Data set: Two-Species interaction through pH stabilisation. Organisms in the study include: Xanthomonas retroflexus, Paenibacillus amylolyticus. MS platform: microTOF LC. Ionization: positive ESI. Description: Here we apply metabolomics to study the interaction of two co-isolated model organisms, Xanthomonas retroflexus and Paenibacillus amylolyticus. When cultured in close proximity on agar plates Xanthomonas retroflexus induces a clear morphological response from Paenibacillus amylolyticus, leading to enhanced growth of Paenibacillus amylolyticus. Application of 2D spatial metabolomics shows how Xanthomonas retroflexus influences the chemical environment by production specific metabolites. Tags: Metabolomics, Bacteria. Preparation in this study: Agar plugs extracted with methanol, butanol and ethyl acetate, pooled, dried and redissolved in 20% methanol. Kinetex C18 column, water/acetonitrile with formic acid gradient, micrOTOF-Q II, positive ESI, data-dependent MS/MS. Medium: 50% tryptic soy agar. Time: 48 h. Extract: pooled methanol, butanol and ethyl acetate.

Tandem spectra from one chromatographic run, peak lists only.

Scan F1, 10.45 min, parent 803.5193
414.2693 ... 21
413.2686 ... 100
301.1431 ... 10

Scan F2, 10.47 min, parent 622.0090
558.0114 ... 35
541.0093 ... 13
540.0073 ... 100
477.9894 ... 39
475.9937 ... 30
455.9876 ... 24
415.9734 ... 17
413.9795 ... 35
393.9711 ... 32
331.9563 ... 16
290.9334 ... 13
289.9439 ... 18
287.9523 ... 16
269.9423 ... 14

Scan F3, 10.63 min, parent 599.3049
173.1568 ... 100

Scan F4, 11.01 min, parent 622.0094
620.1161 ... 38
619.1183 ... 83
618.1157 ... 17
583.3316 ... 40
558.0206 ... 33
540.0057 ... 100
477.9889 ... 39
475.9894 ... 22
455.9849 ... 30
449.2284 ... 18
415.9718 ... 32
413.9767 ... 27
393.9737 ... 21
331.9567 ... 19

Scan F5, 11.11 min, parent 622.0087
558.0209 ... 32
541.0039 ... 13
540.0073 ... 100
477.9887 ... 31
475.9956 ... 22
457.9864 ... 14
455.9839 ... 23
413.9760 ... 21
393.9704 ... 25
351.9649 ... 14
331.9589 ... 17
289.9488 ... 17
269.9385 ... 14

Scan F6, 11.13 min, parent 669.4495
173.1554 ... 100

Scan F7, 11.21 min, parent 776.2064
429.0888 ... 10
371.1028 ... 11
360.0328 ... 10
359.0293 ... 32
357.0704 ... 13
356.0700 ... 38
355.0700 ... 100
341.0187 ... 19
299.0632 ... 38
285.0118 ... 20
281.0539 ... 15
267.0005 ... 10
225.0463 ... 15
223.0658 ... 20

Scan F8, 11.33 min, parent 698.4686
698.4931 ... 100

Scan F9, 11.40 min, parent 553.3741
315.1822 ... 5
314.1850 ... 20
313.1832 ... 100
312.1749 ... 3
263.1994 ... 7

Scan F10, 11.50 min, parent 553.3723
551.3883 ... 4
550.6277 ... 6
315.1802 ... 6
314.1833 ... 27
313.1823 ... 100
312.1708 ... 5
263.2011 ... 7

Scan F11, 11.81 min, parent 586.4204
532.3739 ... 4
531.3745 ... 15
530.3697 ... 20
475.3156 ... 33
474.3107 ... 100
419.2541 ... 11
418.2525 ... 32
362.1903 ... 11
306.1276 ... 7

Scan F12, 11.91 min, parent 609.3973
441.2252 ... 100
369.2016 ... 42

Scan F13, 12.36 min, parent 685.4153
496.2663 ... 100

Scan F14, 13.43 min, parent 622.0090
558.0157 ... 25
541.0038 ... 19
540.0051 ... 100
477.9865 ... 42
475.9937 ... 21
455.9853 ... 20
415.9725 ... 21
413.9726 ... 29
393.9681 ... 36
351.9567 ... 12
331.9546 ... 24
289.9430 ... 14
269.9392 ... 10
267.9413 ... 10

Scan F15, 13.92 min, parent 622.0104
558.0166 ... 29
541.0103 ... 13
540.0059 ... 100
477.9863 ... 39
475.9943 ... 25
455.9861 ... 23
415.9756 ... 14
413.9741 ... 20
393.9712 ... 30
351.9613 ... 10
331.9534 ... 19
289.9482 ... 12
274.9354 ... 10
269.9417 ... 14
